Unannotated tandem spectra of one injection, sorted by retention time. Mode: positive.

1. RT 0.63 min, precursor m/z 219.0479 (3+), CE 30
53.0391/5; 70.9370/3; 95.0494/31; 105.0450/14; 141.0006/80;
219.0478/100

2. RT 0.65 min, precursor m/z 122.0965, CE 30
108.1100/1; 122.0966/100

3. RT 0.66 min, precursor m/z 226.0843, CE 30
107.0856/83; 226.0834/100

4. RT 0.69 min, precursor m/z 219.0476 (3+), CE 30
53.0390/4; 95.0494/25; 105.0449/11; 141.0006/61; 219.0477/100

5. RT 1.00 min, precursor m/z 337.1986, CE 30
293.1721/2; 337.1984/100

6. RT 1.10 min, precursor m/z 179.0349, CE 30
55.0546/12; 56.0580/13; 71.9904/14; 72.9937/6; 114.0374/37;
115.0410/100; 119.0528/6; 120.0563/15; 179.0383/5

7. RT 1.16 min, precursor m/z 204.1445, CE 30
51.0341/1; 51.0371/1; 116.1089/1; 144.1040/14; 204.1443/100

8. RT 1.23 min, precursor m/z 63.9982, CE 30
52.4653/82; 52.9757/100; 56.7356/84

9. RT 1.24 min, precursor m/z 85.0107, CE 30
52.9746/1; 85.0108/100

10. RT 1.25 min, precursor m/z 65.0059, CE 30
53.9510/1; 59.9666/4; 65.0058/100

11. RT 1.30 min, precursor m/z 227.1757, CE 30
114.0915/100

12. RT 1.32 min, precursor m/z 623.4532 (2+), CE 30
87.0442/17; 89.0598/100; 97.1016/6; 102.0678/6; 117.0911/10;
133.0860/75; 177.1122/31; 199.1250/6; 221.1386/14; 313.3114/5

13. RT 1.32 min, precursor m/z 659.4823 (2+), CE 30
97.1012/5; 102.0678/5; 111.1170/9; 117.0915/16; 133.0860/100;
155.0984/5; 177.1121/43; 199.1254/13; 221.1394/19; 229.6525/4;
243.1527/5; 283.1752/5; 341.3410/9; 385.3657/4

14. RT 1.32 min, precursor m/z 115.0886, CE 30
69.0530/12; 69.0700/12; 70.0734/57; 80.0577/100; 97.0843/69;
98.0682/31

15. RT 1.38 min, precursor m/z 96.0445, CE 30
68.0496/3; 96.0445/100

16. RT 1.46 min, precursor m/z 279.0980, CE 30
78.0373/9; 102.0373/18; 131.0635/15; 132.0479/10; 149.0745/100;
189.0662/9; 205.0611/41; 261.0880/9; 261.1273/32; 279.0977/20

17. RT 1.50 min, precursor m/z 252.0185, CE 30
84.0809/55; 160.0250/57; 188.0199/100

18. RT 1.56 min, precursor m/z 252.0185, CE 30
84.0809/47; 160.0250/52; 188.0199/100

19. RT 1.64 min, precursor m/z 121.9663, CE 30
79.0545/87; 94.0648/100; 106.0650/78; 107.0729/79

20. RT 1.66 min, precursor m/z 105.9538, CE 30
64.9275/100

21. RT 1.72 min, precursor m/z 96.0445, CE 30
78.0340/2; 96.0445/100

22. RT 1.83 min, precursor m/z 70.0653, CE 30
68.0496/1; 70.0653/100

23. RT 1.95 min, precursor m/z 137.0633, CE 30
55.0546/100; 73.0650/96; 119.0528/32; 122.0367/10; 137.0603/71

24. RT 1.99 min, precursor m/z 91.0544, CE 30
65.0388/18; 91.0544/100

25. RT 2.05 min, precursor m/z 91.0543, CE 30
65.0388/16; 91.0544/100

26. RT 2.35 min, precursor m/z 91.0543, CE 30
65.0389/14; 91.0544/100

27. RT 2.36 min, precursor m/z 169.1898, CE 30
59.0495/9; 101.0598/100; 169.1898/70

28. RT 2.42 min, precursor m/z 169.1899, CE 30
59.0495/9; 101.0599/100; 169.1899/71

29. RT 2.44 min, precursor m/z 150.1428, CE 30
60.0811/8; 91.0692/100; 150.1427/29

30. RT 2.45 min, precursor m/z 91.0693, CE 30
65.0388/6; 91.0693/100

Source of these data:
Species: Arabidopsis thaliana
Instrument: Thermo Q Exactive HF hybrid Orbitrap
Method: HILIC amide, positive mode
Material: plant tissue
Dataset: Arabidopsis Nit1 knockout metabolomics
Accession: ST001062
